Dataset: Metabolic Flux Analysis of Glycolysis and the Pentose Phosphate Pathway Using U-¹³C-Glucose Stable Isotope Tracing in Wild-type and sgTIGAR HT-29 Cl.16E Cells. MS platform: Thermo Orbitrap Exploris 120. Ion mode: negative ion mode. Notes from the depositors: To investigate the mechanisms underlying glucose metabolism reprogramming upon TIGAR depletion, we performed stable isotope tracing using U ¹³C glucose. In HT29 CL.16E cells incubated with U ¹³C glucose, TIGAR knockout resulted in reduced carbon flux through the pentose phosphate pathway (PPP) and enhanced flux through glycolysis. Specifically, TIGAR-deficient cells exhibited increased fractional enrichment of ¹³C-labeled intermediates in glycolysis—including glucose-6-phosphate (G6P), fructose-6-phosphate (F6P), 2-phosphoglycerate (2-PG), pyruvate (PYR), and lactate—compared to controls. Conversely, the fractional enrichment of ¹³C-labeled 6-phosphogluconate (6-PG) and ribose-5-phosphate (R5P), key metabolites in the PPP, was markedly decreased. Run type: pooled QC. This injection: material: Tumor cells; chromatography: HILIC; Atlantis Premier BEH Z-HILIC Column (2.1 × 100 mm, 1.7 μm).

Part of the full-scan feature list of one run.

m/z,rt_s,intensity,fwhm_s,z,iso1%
266.089,342,8.7e4,9,-,-
200.922,342,6.6e4,4,-,-
214.892,342,6.4e4,5,-,-
285.020,342,5.2e4,4,-,-
201.052,342,5.0e4,3,-,-
156.936,342,4.8e4,5,-,-
180.973,342,4.4e4,4,-,-
280.954,342,3.9e4,3,-,-
318.866,342,3.4e4,5,-,-
197.900,342,3.1e4,3,-,-
234.900,342,3.1e4,4,-,-
163.025,342,2.3e4,5,-,-
300.866,342,2.1e5,8,-,-
201.071,342,1.8e5,4,-,-
318.919,342,1.7e5,2,-,-
296.882,342,1.7e5,5,-,-
160.038,342,1.3e5,2,-,-
161.022,342,1.0e5,2,-,-
201.936,342,1.0e5,4,-,-
218.933,342,9.7e4,4,-,-
308.978,342,9.1e4,5,-,-
388.944,342,9.0e4,4,-,-
364.065,342,5.4e4,3,-,-
352.861,342,5.1e4,7,-,-
317.868,342,4.6e4,3,-,-
276.937,342,4.2e4,5,-,-
308.906,342,3.6e4,3,-,-
180.958,342,2.7e4,9,-,-
258.926,343,1.4e5,7,-,-
356.861,343,8.7e4,5,-,-
317.923,343,5.9e4,3,-,-
288.979,343,3.8e4,7,-,-
294.927,343,3.3e4,4,-,-
300.909,343,1.9e5,4,-,-
279.949,343,1.0e5,4,-,-
364.986,343,5.4e4,4,-,-
258.850,343,2.3e4,4,-,-
259.141,343,2.1e4,4,-,-
237.902,344,9.9e4,5,-,-
280.946,344,8.8e4,4,-,-
330.879,344,8.5e4,6,-,-
276.861,344,6.5e4,5,-,-
243.027,344,6.5e4,2,-,-
376.836,344,4.8e4,4,-,-
276.895,344,4.7e4,3,-,-
300.932,344,3.3e4,5,-,-
312.869,344,2.6e4,4,-,-
296.870,344,9.5e4,4,-,-
238.899,344,7.4e4,4,-,-
360.876,344,5.1e4,5,-,-
338.850,344,3.9e4,4,-,-
316.909,344,3.8e4,5,-,-
175.946,344,2.6e4,7,-,-
276.886,344,2.4e4,4,-,-
156.912,344,2.0e4,4,-,-
185.057,345,6.7e4,2,-,-
180.888,345,6.7e4,8,-,-
394.846,345,6.6e4,4,-,-
220.931,345,5.0e4,6,-,-
338.916,345,4.6e4,4,-,-
228.062,345,4.5e4,3,-,-
348.970,345,3.4e4,3,-,-
326.989,345,8.9e4,3,-,-
154.027,345,4.7e4,3,-,-
220.970,345,3.7e4,8,-,-
178.894,345,2.7e4,3,-,-
226.996,345,2.2e4,2,-,-
178.945,345,2.2e4,3,-,-
233.078,346,5.1e4,3,-,-
226.003,346,3.4e4,3,-,-
180.900,346,2.8e4,4,-,-
184.985,346,8.3e4,8,-,-
161.022,346,7.3e4,2,-,-
250.976,346,4.1e4,2,-,-
276.084,346,3.7e4,2,-,-
288.073,346,3.4e4,2,-,-
370.054,346,2.2e5,3,1,11
160.038,346,9.9e4,2,-,-
302.052,346,9.4e4,6,1,18
386.049,346,6.0e4,2,-,-
334.852,346,5.1e4,8,-,-
314.993,346,3.2e4,4,-,-
320.062,346,2.9e4,5,-,-
311.168,346,2.9e4,4,-,-
353.200,346,2.8e4,5,-,-
265.148,347,2.4e5,6,1,15
240.051,347,4.6e4,8,-,-
170.997,347,3.4e4,5,-,-
325.184,347,3.3e4,4,-,-
339.200,347,2.9e4,6,-,-
219.015,347,2.6e4,3,-,-
274.057,347,2.5e4,7,-,-
180.883,347,1.3e5,6,-,-
295.986,347,8.5e4,4,-,-
238.911,347,7.5e4,4,-,-
189.004,347,6.6e4,3,-,-
163.025,347,6.6e4,8,-,-
231.027,347,4.9e4,2,-,-
260.892,347,4.6e4,2,-,-
354.838,347,3.7e4,4,-,-
220.900,347,3.2e4,4,-,-
340.858,347,3.2e4,3,-,-
336.828,347,2.7e4,3,-,-
278.971,347,2.5e4,4,-,-
378.875,347,2.1e4,3,-,-
296.820,348,1.8e5,3,1,26
216.985,348,8.7e4,6,-,-
328.937,348,4.8e4,3,-,-
309.174,348,4.5e4,7,-,-
278.809,348,4.2e4,2,-,-
184.955,348,2.8e4,2,-,-
280.921,348,2.5e4,4,-,-
260.963,348,2.2e4,4,-,-
231.000,348,2.1e4,5,-,-
259.013,348,7.7e4,2,-,-
274.872,348,5.4e4,3,-,-
282.958,348,3.1e4,3,-,-
268.916,348,2.7e4,3,-,-
340.937,349,4.5e4,2,-,-
167.997,349,2.7e4,8,-,-
246.073,349,3.7e4,4,-,-
169.980,349,3.6e4,2,-,-
399.046,349,3.6e4,2,-,-
158.939,350,6.6e4,4,-,-
274.104,350,2.0e4,2,-,-
377.033,350,2.4e5,3,2,26
200.947,350,2.1e5,2,-,-
271.984,350,1.1e5,2,-,-
274.008,350,1.1e5,3,1,13
311.977,350,9.7e4,2,-,-
189.989,350,7.0e4,3,-,-
308.006,350,6.6e4,3,-,-
329.975,350,6.2e4,3,1,18
214.000,350,5.0e4,3,-,-
247.984,350,3.9e4,3,-,-
367.972,350,3.5e4,3,-,-
292.019,350,3.4e4,3,-,-
303.095,350,3.1e4,3,-,-
217.083,350,2.4e4,2,-,-
211.025,350,2.4e4,3,-,-
174.007,350,2.2e4,2,-,-
387.971,350,2.2e4,2,-,-
198.958,350,2.1e4,3,-,-
165.040,351,1.4e5,4,1,6
180.907,351,5.9e4,3,-,-
309.954,351,5.1e4,3,-,-
298.129,351,4.3e4,9,-,-
333.959,351,2.5e4,3,-,-
288.006,351,2.3e4,2,-,-
275.125,351,2.2e4,3,-,-
368.051,351,2.0e4,2,-,-
329.987,351,2.3e5,4,1,5
322.045,351,1.0e5,3,1,10
357.000,351,8.9e4,2,-,-
244.997,351,8.7e4,3,-,-
289.033,351,2.7e4,4,-,-
223.001,351,2.5e4,2,-,-
175.025,352,9.7e4,6,-,-
253.992,352,5.5e4,3,-,-
238.977,352,5.1e4,2,-,-
179.020,352,4.3e4,4,-,-
367.943,352,4.1e4,2,-,-
335.995,352,3.3e4,3,-,-
314.013,352,3.3e4,3,-,-
316.954,352,3.1e4,3,-,-
161.010,352,2.4e4,4,-,-
356.953,352,2.1e4,2,-,-
157.014,352,1.4e5,6,-,-
240.018,352,1.2e5,2,-,-
176.056,352,6.2e4,2,-,-
392.113,352,4.8e4,2,-,-
154.999,352,4.5e4,6,-,-
254.937,352,2.6e4,4,-,-
200.986,352,2.4e4,3,-,-
256.862,352,2.0e4,3,-,-
233.078,353,1.4e5,2,-,-
260.089,353,9.0e4,2,-,-
274.872,353,6.8e4,2,-,-
314.905,353,6.0e4,5,-,-
334.851,353,3.3e4,6,-,-
184.955,353,3.3e4,3,-,-
294.993,353,4.9e4,6,-,-
181.947,353,4.8e4,8,-,-
336.876,353,2.3e4,7,-,-
203.067,354,2.3e5,3,1,9
336.887,354,1.3e5,7,-,-
337.082,354,4.7e4,3,-,-
320.901,354,4.4e4,7,1,14
234.914,354,4.3e4,9,-,-
275.022,354,3.7e4,7,-,-
280.909,354,3.6e4,7,-,-
346.056,354,3.2e4,6,-,-
272.089,354,3.1e4,4,-,-
273.883,354,3.0e4,5,-,-
159.078,354,2.6e4,3,-,-
337.040,354,2.0e4,7,-,-
165.019,354,2.1e5,4,1,8
238.910,354,1.7e5,7,-,-
272.883,354,1.5e5,6,-,-
340.859,354,1.0e5,7,-,-
